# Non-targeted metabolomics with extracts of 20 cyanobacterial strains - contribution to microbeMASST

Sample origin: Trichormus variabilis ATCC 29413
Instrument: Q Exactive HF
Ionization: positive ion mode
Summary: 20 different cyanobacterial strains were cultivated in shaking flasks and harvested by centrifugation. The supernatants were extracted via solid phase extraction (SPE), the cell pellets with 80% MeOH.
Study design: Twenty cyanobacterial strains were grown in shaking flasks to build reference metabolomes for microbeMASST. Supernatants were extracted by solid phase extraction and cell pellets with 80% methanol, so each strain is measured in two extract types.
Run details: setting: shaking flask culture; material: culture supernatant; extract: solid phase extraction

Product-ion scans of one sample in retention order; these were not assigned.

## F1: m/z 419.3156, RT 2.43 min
HIGH | 85.1018,57.0706
TOP | 71.0862,149.0233

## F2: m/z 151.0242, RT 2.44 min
MID | 117.9663,128.0192,73.0471,107.0865,91.0579,75.0444
HIGH | 95.0860,109.0647
TOP | 151.0244

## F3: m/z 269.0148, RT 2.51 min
HIGH | 51.2121
TOP | 224.2590,249.5420,226.1122

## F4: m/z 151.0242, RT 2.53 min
MID | 73.0471,123.0806,91.0580,105.0706,95.0498,109.0651,81.0704,93.0541,61.9932
HIGH | 95.0857
TOP | 151.0241

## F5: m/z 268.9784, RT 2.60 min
LOW | 129.7159,147.7909,161.2516,224.2681,134.6725,86.3449
TOP | 268.9781

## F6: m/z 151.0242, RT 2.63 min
MID | 73.0475,67.0549,128.0199,130.8384,105.0699,148.0842,145.9616
HIGH | 123.0808,109.0653,109.1016,95.0862,117.9660,81.0703
TOP | 151.0242

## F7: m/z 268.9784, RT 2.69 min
LOW | 219.0302,189.7846,136.1814
TOP | 268.9781

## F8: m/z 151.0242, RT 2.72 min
MID | 73.0474,117.9660,107.0862,67.0547,60.9616,98.9575
HIGH | 95.0859,91.0579
TOP | 151.0242

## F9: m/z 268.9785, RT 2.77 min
LOW | 224.2565,228.2736,262.5518,63.6045,74.5314,92.8284,105.5280,72.6110
TOP | 268.9781

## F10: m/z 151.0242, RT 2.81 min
MID | 109.0649,117.9665,128.0197,81.0703,109.1007,73.0474,107.0500,95.0864,105.0702
HIGH | 123.0809,91.0578
TOP | 151.0243

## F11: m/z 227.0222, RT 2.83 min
MID | 69.0705,86.0968,206.9051,90.9769,216.8894,194.1579,181.0987
TOP | 227.0188

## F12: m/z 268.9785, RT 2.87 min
LOW | 103.9144,219.4113,65.8336,230.1173
TOP | 268.9780

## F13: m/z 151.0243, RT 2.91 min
MID | 109.0650,117.9659,91.0579,109.1018,73.0472,124.9347
HIGH | 81.0704,95.0861
TOP | 151.0243

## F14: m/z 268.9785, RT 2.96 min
LOW | 267.0007,139.8921,89.8866,136.0788,91.0147
MID | 216.8510
TOP | 268.9781

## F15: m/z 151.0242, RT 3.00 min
MID | 109.1014,109.0651,91.0580,123.0450,73.0472,105.0701,75.1001,51.9699
HIGH | 81.0704,95.0855,123.0804
TOP | 151.0239

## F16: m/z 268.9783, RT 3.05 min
LOW | 266.9990,53.0477,110.9042,176.0196
TOP | 268.9778

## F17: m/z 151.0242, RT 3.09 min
MID | 91.0579,123.0807,67.0549,81.0706,75.0275,62.0665,66.0943,133.1027,130.0740
HIGH | 95.0860,109.0647
TOP | 151.0237

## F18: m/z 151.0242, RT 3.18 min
MID | 109.1013,117.9662,81.0706,81.9451,91.0579,100.0249,93.0703,105.0697,140.9814,67.0548,76.0247
HIGH | 95.0858,109.0647
TOP | 151.0239

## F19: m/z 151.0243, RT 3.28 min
MID | 109.0649,75.0271,109.1012,95.0497,81.0706,106.1226,128.0201,123.0812,100.0246,81.9010
HIGH | 95.0862,73.0474
TOP | 151.0241

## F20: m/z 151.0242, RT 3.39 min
MID | 123.0803,95.0500,109.1008
HIGH | 109.0651,81.0703,91.0574,95.0855,105.0703
TOP | 151.0240

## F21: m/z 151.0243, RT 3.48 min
MID | 95.0856,107.0858,88.9038,128.0191,95.0498,116.9656,133.1016
HIGH | 81.0706,109.1014,123.0810,73.0475
TOP | 151.0244

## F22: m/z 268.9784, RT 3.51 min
LOW | 191.1779,138.0611,118.1220
TOP | 268.9780

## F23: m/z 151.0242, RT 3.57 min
MID | 105.0700,100.9474
HIGH | 109.0649,95.0860,91.0575,117.9665,73.0474,123.0802,81.0700
TOP | 151.0239

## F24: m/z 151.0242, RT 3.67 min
MID | 117.9666,107.0862,98.0685,146.0292
HIGH | 81.0704,95.0859,93.0365,123.0803
TOP | 151.0238

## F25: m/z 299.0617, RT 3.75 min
LOW | 281.0519,214.0270,94.0266
MID | 283.0306
TOP | 299.0616

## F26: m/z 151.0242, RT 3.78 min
MID | 81.0701,130.9013,107.0861
HIGH | 123.0810,95.0858,109.0646,128.0188,105.0705
TOP | 151.0242

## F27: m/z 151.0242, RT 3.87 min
MID | 69.0704,91.0573,77.1086
HIGH | 95.0859,81.0703,123.0810,109.0651,109.1013,93.0365
TOP | 151.0239

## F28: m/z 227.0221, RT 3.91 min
MID | 224.2851,203.9368,58.9352
HIGH | 86.0968,90.9771
TOP | 227.0186

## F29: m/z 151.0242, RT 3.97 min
MID | 123.0805,91.0580,109.0649,95.0859,67.0548,95.0495,81.0706,117.9661,105.0703,143.0537,128.0188,93.0538,73.0475
TOP | 151.0243

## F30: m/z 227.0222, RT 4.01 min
HIGH | 203.9380,181.0692,72.0311,69.0706,83.0858
TOP | 86.0969

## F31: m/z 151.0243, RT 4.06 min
MID | 133.0658,93.0544,71.0749,109.1007,116.9657
HIGH | 95.0858,123.0812,117.9666,109.0654,81.0706,105.0704
TOP | 151.0243

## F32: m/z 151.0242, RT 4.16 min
MID | 109.0649,105.0033,109.1015,107.0858,105.0702,95.0495,113.8491
HIGH | 95.0859
TOP | 151.0243

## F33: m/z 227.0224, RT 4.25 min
MID | 96.4814,57.3971
HIGH | 86.0969,224.3079
TOP | 227.0186

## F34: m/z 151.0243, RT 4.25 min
MID | 95.0859,67.0548,123.0803,81.0703,67.9474,112.0694
HIGH | 109.0649
TOP | 151.0235

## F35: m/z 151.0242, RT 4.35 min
MID | 123.1159,107.0855,117.9662,65.9507,116.9670
HIGH | 109.0652,81.0703,95.0854,123.0803,105.0703
TOP | 151.0240

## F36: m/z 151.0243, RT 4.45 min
MID | 109.1015,123.0807,95.0860,81.0704,123.1172,79.0552,107.0857,126.0044,103.9586,75.9499
HIGH | 109.0656
TOP | 151.0244

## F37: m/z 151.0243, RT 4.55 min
MID | 93.0702,88.0743,123.1166,73.0473
HIGH | 105.0699,123.0801,81.0701,109.0653,117.9661,95.0858
TOP | 151.0244

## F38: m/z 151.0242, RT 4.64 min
MID | 109.1015,109.0655,95.0862,136.1761
HIGH | 81.0708,105.0701
TOP | 151.0237

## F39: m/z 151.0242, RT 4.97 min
MID | 123.1184,105.0698,95.0494,69.9209,117.9663,51.0383,97.0639
HIGH | 95.0859,109.0651,109.1015
TOP | 151.0244

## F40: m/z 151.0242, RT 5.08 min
MID | 109.1012,105.0700,57.9253,137.9536
HIGH | 95.0857,109.0651,123.0804
TOP | 151.0243

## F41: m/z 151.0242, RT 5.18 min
MID | 118.9457,73.1063,84.0869
HIGH | 95.0858,109.0651,123.0808,95.0492,67.0549,105.0707,109.1012,100.0246,140.9821,128.0203,81.0704
TOP | 151.0241

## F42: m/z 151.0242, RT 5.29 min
MID | 107.0858,95.0495,81.0702,95.0861,144.8354,66.9350
HIGH | 109.1011,109.0648
TOP | 151.0240

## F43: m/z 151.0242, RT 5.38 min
MID | 95.0864,81.0703,93.0375,128.0196
TOP | 151.0245

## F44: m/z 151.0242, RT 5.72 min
MID | 107.0859,123.0807,67.0551,84.1101
HIGH | 109.0651,95.0860,128.0199,105.0701,109.1013,95.0495,81.0705
TOP | 151.0241

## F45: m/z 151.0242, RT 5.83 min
MID | 81.0705,109.1014,128.0191,123.0807,102.1238,133.1020,51.9511
HIGH | 109.0648,95.0859
TOP | 151.0242

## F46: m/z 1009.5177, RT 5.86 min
LOW | 938.4867,469.2272,825.3964,340.1848,582.3124,480.2082,692.3630,303.3433,892.4647,579.2791,303.3117,779.4049,738.3640,453.2718,184.1515,122.8310,439.9291,536.3036,128.0095
MID | 653.3469,379.1591,524.3043,307.1731
TOP | 1009.5172

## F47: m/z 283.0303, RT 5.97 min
LOW | 268.9454,71.2506
MID | 266.9979
TOP | 268.9781

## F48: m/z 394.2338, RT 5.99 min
LOW | 258.1125,257.1286,303.3442,304.1180,243.1127,72.0814,303.3094,140.0698,77.9181
MID | 303.1334,57.0706
HIGH | 285.1229
TOP | 74.0970

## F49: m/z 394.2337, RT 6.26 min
LOW | 303.1341,258.1117
MID | 304.1189,57.0706,257.1282
TOP | 74.0970

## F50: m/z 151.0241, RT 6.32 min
MID | 123.0803,96.9407,69.0077
HIGH | 109.0651,95.0859,109.1014,81.0705
TOP | 151.0237

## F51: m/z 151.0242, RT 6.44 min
MID | 67.0548,73.0480
HIGH | 81.0704,109.1007,109.0651,95.0863,123.0806
TOP | 151.0243
